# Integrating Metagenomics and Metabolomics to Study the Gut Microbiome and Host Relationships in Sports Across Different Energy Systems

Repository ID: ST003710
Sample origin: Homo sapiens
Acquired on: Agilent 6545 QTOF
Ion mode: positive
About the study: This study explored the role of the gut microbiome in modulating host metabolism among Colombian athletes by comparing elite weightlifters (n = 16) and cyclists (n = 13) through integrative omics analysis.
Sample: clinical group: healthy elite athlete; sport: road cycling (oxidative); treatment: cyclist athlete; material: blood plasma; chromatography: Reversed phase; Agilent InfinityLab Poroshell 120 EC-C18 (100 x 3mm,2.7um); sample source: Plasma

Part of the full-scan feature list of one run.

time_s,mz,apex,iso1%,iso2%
1074,371.102,2.8e3,-,-
1074,62.929,2.3e3,-,-
1074,317.270,1.9e3,-,-
1074,803.530,1.9e3,-,-
1074,233.176,1.9e3,-,-
1074,844.519,1.7e3,-,-
1074,923.455,1.6e3,-,-
1075,84.946,6.6e3,-,-
1075,811.535,5.8e3,61,-
1075,801.041,3.1e3,88,-
1075,890.522,2.8e3,63,-
1075,184.088,2.6e3,-,-
1075,952.482,2.6e3,-,-
1075,960.420,2.3e3,-,-
1075,177.112,2.3e3,-,-
1075,1010.428,2.2e3,-,-
1075,114.956,2.0e3,-,-
1075,986.425,1.9e3,-,-
1075,912.520,1.8e3,-,-
1075,850.671,1.6e3,-,-
1075,887.559,1.4e3,-,-
1076,338.378,3.4e3,-,-
1076,361.168,2.9e3,-,-
1076,1032.427,2.8e3,65,103
1076,873.496,2.3e3,-,-
1076,703.629,2.1e3,-,-
1076,139.988,2.1e3,-,-
1076,928.485,2.0e3,-,-
1076,757.678,1.9e3,-,-
1076,73.930,1.8e3,-,-
1076,1008.426,1.7e3,-,-
1076,896.530,1.3e3,-,-
1077,118.967,5.3e3,-,-
1077,252.858,5.3e3,-,-
1077,800.035,3.8e3,121,-
1077,74.938,3.2e3,-,-
1077,653.430,2.4e3,-,-
1077,773.656,2.4e3,-,-
1077,151.871,2.2e3,-,-
1077,326.788,2.1e3,-,-
1077,1012.432,1.7e3,-,-
1077,700.192,1.5e3,-,-
1078,799.031,3.9e3,-,-
1078,86.941,3.0e3,-,-
1078,79.938,2.9e3,-,-
1078,526.330,2.4e3,-,-
1078,754.576,2.4e3,-,-
1078,192.858,2.0e3,-,-
1078,899.496,1.9e3,-,-
1078,148.868,1.7e3,-,-
1079,250.863,5.7e3,-,-
1079,59.050,5.0e3,-,-
1079,813.547,3.6e3,-,-
1079,493.713,2.2e3,-,-
1079,324.792,2.1e3,-,-
1079,922.460,2.1e3,-,-
1079,215.889,2.0e3,-,-
1079,865.508,2.0e3,-,-
1079,795.732,1.9e3,-,-
1079,873.999,1.7e3,-,-
1080,87.937,5.9e3,-,-
1080,98.982,5.9e3,-,-
1080,59.931,5.4e3,-,-
1080,149.876,3.1e3,-,-
1080,91.940,2.7e3,-,-
1080,75.962,2.7e3,-,-
1080,90.934,2.5e3,-,-
1080,629.379,1.8e3,-,-
1080,75.970,1.5e3,-,-
1081,98.972,5.4e3,-,-
1081,747.575,3.1e3,-,-
1081,599.505,3.0e3,-,-
1081,75.955,2.8e3,-,-
1081,890.512,2.3e3,-,-
1081,150.863,2.0e3,-,-
1081,791.636,2.0e3,-,-
1081,897.458,1.8e3,86,-
1081,793.651,1.7e3,-,-
1081,815.053,1.3e3,-,-
1082,115.964,3.4e3,-,-
1082,798.561,3.0e3,-,-
1082,923.496,2.8e3,78,54
1082,575.504,2.3e3,-,-
1082,826.545,1.7e3,-,-
1082,166.878,1.5e3,-,-
1083,593.442,8.1e3,80,-
1083,715.575,3.0e3,-,-
1083,485.359,2.0e3,-,-
1083,727.571,1.5e3,-,-
1083,503.332,1.3e3,-,-
1084,337.168,3.5e3,-,-
1084,865.491,3.1e3,-,-
1084,504.345,2.6e3,-,-
1084,100.967,2.3e3,-,-
1084,216.913,2.2e3,-,-
1084,909.510,1.9e3,-,-
1084,585.376,1.8e3,-,-
1084,888.560,1.4e3,-,-
1085,850.553,2.4e3,86,57
1085,82.938,1.8e3,-,-
1085,135.117,1.8e3,-,-
1085,901.486,1.8e3,-,-
1085,876.471,1.6e3,-,-
1085,76.933,1.5e3,-,-
1085,339.164,1.5e3,-,-
1085,816.648,1.4e3,-,-
1086,502.330,3.9e3,-,-
1086,93.956,3.7e3,-,-
1086,661.530,3.2e3,52,-
1086,850.543,2.1e3,-,-
1086,868.513,1.9e3,-,-
1086,932.503,1.5e3,-,-
1087,117.091,1.4e3,-,-
1088,68.982,2.6e3,-,-
1088,506.361,2.4e3,-,-
1088,866.501,2.4e3,71,-
1088,352.341,1.6e3,-,-
1088,419.317,1.4e3,-,-
1089,95.951,2.1e3,-,-
1089,95.086,1.8e3,-,-
1089,878.489,1.5e3,-,-
1089,900.504,1.5e3,-,-
1089,871.499,1.2e3,-,-
1090,77.039,2.5e3,-,-
1090,133.931,2.2e3,-,-
1090,840.488,2.0e3,81,-
1090,716.577,1.6e3,-,-
1090,627.536,1.5e3,57,-
1090,875.469,1.3e3,-,-
1091,571.430,4.8e3,62,-
1091,96.938,3.6e3,-,-
1091,503.334,1.3e3,-,-
1091,83.938,1.3e3,-,-
1092,859.501,2.3e3,-,-
1092,67.998,2.1e3,-,-
1092,132.102,1.5e3,-,-
1093,617.477,2.0e3,-,-
1093,410.761,2.0e3,-,-
1093,595.494,1.9e3,-,-
1093,107.085,1.3e3,-,-
1093,100.076,1.2e3,-,-
1093,253.254,1.2e3,-,-
1094,619.492,5.0e3,45,-
1094,224.128,4.1e3,-,-
1094,80.940,4.0e3,-,-
1094,102.947,2.8e3,-,-
1094,156.890,2.5e3,-,-
1094,107.049,2.3e3,-,-
1094,92.903,1.6e3,-,-
1094,533.457,1.4e3,-,-
1094,798.608,1.4e3,-,-
1094,263.238,1.3e3,-,-
1094,149.059,1.3e3,-,-
1095,575.468,3.5e3,-,-
1095,284.295,2.4e3,-,-
1095,137.964,2.2e3,-,-
1096,99.925,3.8e3,-,-
1096,89.906,1.5e3,-,-
1096,886.488,1.4e3,-,-
1096,398.760,1.4e3,-,-
1096,243.884,1.3e3,-,-
1096,105.070,1.3e3,-,-
1097,135.044,4.1e3,-,-
1097,84.937,3.0e3,-,-
1097,75.936,1.7e3,-,-
1098,101.949,2.3e3,-,-
1098,114.948,1.7e3,-,-
1098,184.885,1.7e3,-,-
1099,222.112,1.3e3,-,-
1100,907.435,2.2e3,65,92
1100,83.930,1.9e3,-,-
1100,766.537,1.3e3,-,-
1101,883.439,1.5e3,62,80
1101,319.195,1.4e3,-,-
1102,117.935,5.8e3,-,-
1102,98.951,2.4e3,-,-
1102,174.009,1.7e3,-,-
1102,549.418,1.5e3,-,-
1103,302.020,5.9e3,-,-
1103,870.541,1.2e3,-,-
1104,101.940,2.9e3,-,-
1104,243.006,2.0e3,-,-
1105,67.935,3.0e3,-,-
1105,114.092,1.9e3,-,-
1106,346.010,3.3e3,-,-
1109,112.100,2.9e3,-,-
1110,400.936,1.4e3,-,-
1111,72.946,3.6e3,-,-
1111,122.054,1.4e3,-,-
1112,140.951,2.9e3,-,-
1112,72.961,1.9e3,-,-
1112,213.889,1.3e3,-,-
1114,83.951,1.3e3,-,-
1114,246.862,1.2e3,-,-
1114,82.945,1.2e3,-,-
1119,80.993,1.5e3,-,-
1120,105.945,1.4e3,-,-
1121,96.961,2.5e3,-,-
1126,100.944,1.7e3,-,-
1127,330.844,1.4e3,-,-
1128,307.799,1.8e3,-,-
1130,379.833,1.6e3,-,-
1130,262.857,1.4e3,-,-
1130,197.892,1.3e3,-,-
1131,90.957,3.1e3,-,-
1131,177.886,1.7e3,-,-
1132,525.714,1.9e3,-,-
1133,91.948,1.4e3,-,-
1134,454.786,2.8e3,-,-
1134,98.951,2.6e3,-,-
1134,424.831,2.1e3,-,-
1135,99.976,2.6e3,-,-
1135,207.875,1.3e3,-,-
1136,408.787,8.3e3,18,-
1136,99.958,6.1e3,-,-
1136,177.864,4.4e3,-,-
1136,69.934,3.1e3,-,-
1136,105.945,2.5e3,-,-
1136,262.857,1.8e3,-,-
1137,107.049,2.5e3,-,-
1138,451.789,4.2e3,19,-
1138,130.966,3.6e3,-,-
1138,361.794,2.0e3,-,-
1138,364.791,1.5e3,-,-
1139,480.717,2.4e3,-,-
1139,189.865,1.4e3,-,-
1140,235.870,3.9e3,-,-
1140,379.832,1.9e3,-,-
1140,379.784,1.7e3,-,-
1140,128.971,1.3e3,-,-
1141,128.951,8.2e3,-,-
1141,319.793,1.7e3,-,-
1141,296.806,1.4e3,-,-
1141,230.890,1.3e3,-,-
1142,89.950,2.1e3,-,-
1142,284.808,1.4e3,-,-
1142,671.645,1.3e3,-,-
1143,406.791,2.0e3,-,-
1143,471.794,1.7e3,-,-
1143,294.792,1.3e3,-,-
1144,73.953,3.5e3,-,-
1144,114.965,1.3e3,-,-
1145,453.825,1.8e3,-,-
1145,597.644,1.5e3,-,-
1146,126.955,1.2e3,-,-
1147,55.942,2.0e3,-,-
1148,71.940,7.4e3,-,-
1148,162.877,4.2e3,-,-
1148,90.974,2.3e3,-,-
1149,112.956,3.1e3,-,-
1149,160.862,2.2e3,-,-
1150,100.932,3.5e3,-,-
1150,316.796,1.7e3,-,-
1150,70.951,1.6e3,-,-
1150,115.962,1.5e3,-,-
1151,99.958,7.0e3,-,-
1151,90.957,4.5e3,-,-
1151,97.007,1.8e3,-,-
1151,89.959,1.8e3,-,-
1151,442.841,1.3e3,-,-
1151,160.882,1.3e3,-,-
1151,410.788,1.2e3,-,-
1152,122.964,2.0e3,-,-
1156,177.885,1.6e3,-,-
1156,62.929,1.2e3,-,-
1157,141.958,1.4e3,-,-
1158,81.946,2.8e3,-,-
1158,307.800,1.4e3,-,-
1159,131.974,1.5e3,-,-
1160,107.950,2.5e3,-,-
1161,118.943,5.0e3,-,-
1161,73.969,1.8e3,-,-
1161,217.860,1.8e3,-,-
1161,539.635,1.3e3,-,-
1162,140.951,2.2e3,-,-
1163,55.949,1.6e3,-,-
1163,435.718,1.3e3,-,-
1164,90.966,5.6e3,-,-
1164,105.963,1.5e3,-,-
1165,103.940,2.5e3,-,-
1165,197.890,1.9e3,-,-
1166,318.792,8.0e3,-,-
1166,312.802,2.0e3,-,-
1166,236.877,1.9e3,-,-
1166,74.945,1.9e3,-,-
1167,188.877,2.0e3,-,-
1167,70.950,1.8e3,-,-
1167,159.854,1.7e3,-,-
1167,216.872,1.6e3,-,-
1168,251.809,2.1e3,-,-
1168,170.867,1.8e3,-,-
1168,202.872,1.7e3,-,-
1168,172.877,1.2e3,-,-
1169,115.943,4.7e3,-,-
1169,208.883,4.4e3,-,-
1169,144.867,2.4e3,-,-
1169,244.867,2.0e3,-,-
1169,83.940,1.8e3,-,-
1169,230.890,1.7e3,-,-
1169,113.984,1.5e3,-,-
1170,73.954,3.7e3,-,-
1170,143.859,2.2e3,-,-
1170,125.927,1.4e3,-,-
1170,190.899,1.2e3,-,-
1171,179.880,6.4e3,-,-
1171,86.937,3.3e3,-,-
1171,196.883,2.6e3,-,-
1171,334.836,2.5e3,-,-
1171,74.953,2.3e3,-,-
1171,53.939,1.9e3,-,-
1171,114.948,1.6e3,-,-
1171,118.954,1.2e3,-,-
1172,88.952,7.2e3,-,-
1172,218.867,6.0e3,-,-
1172,206.917,3.6e3,-,-
1172,79.942,3.2e3,-,-
1172,180.887,1.9e3,-,-
1172,86.945,1.5e3,-,-
1173,161.870,5.4e3,-,-
1173,178.872,3.9e3,-,-
1173,88.942,3.7e3,-,-
1173,81.955,3.2e3,-,-
1173,296.807,1.7e3,-,-
1173,195.875,1.6e3,-,-
1174,509.719,4.1e3,-,-
1174,91.955,3.8e3,-,-
1174,613.637,1.5e3,-,-
1174,507.722,1.4e3,-,-
1174,496.710,1.4e3,-,-
1175,56.942,5.4e3,-,-
1175,82.939,1.7e3,-,-
1175,111.968,1.5e3,-,-
1175,106.953,1.5e3,-,-
1175,106.962,1.3e3,-,-
1176,71.949,4.3e3,-,-
1176,97.933,2.6e3,-,-
1177,87.944,2.1e3,-,-
1177,178.922,1.8e3,-,-
1177,90.903,1.5e3,-,-
1177,324.803,1.3e3,-,-
1178,480.765,2.1e3,-,-
1180,81.946,2.6e3,-,-
1180,97.969,1.4e3,-,-
1180,102.955,1.3e3,-,-
1180,196.932,1.3e3,-,-
1181,296.809,1.4e3,-,-
1182,102.013,1.3e3,-,-
1183,109.943,2.2e3,-,-
1183,115.963,1.4e3,-,-
1186,104.947,1.5e3,-,-
1187,90.974,2.2e3,-,-
1188,114.965,1.3e3,-,-
1189,480.719,1.3e3,-,-
1200,106.934,1.4e3,-,-
1200,79.006,1.4e3,-,-
1200,156.974,1.2e3,-,-
1205,353.268,1.7e3,-,-
1205,959.960,1.3e3,-,-
1207,170.914,1.5e3,-,-
1207,180.887,1.3e3,-,-
1209,121.064,2.2e3,-,-
1212,102.013,1.4e3,-,-
1215,100.948,1.6e3,-,-
1217,72.954,6.9e3,-,-
1217,93.984,2.5e3,-,-
1218,118.099,1.2e3,-,-
1219,97.008,2.4e3,-,-
1219,122.054,2.2e3,-,-
1226,177.864,1.2e3,-,-
1235,58.998,1.4e3,-,-
1240,75.973,1.7e3,-,-
1242,98.984,1.6e3,-,-
1242,105.945,1.5e3,-,-
1243,98.951,1.4e3,-,-
1261,100.948,1.2e3,-,-
1267,90.958,1.8e3,-,-
1271,97.008,2.1e3,-,-
1276,84.938,1.4e3,-,-
1280,140.952,1.4e3,-,-
1282,381.298,1.6e3,-,-
1286,97.952,2.6e3,-,-
1286,91.955,1.5e3,-,-
1292,88.942,1.2e3,-,-
1296,98.952,1.4e3,-,-
1297,80.993,1.2e3,-,-
1301,114.948,1.2e3,-,-
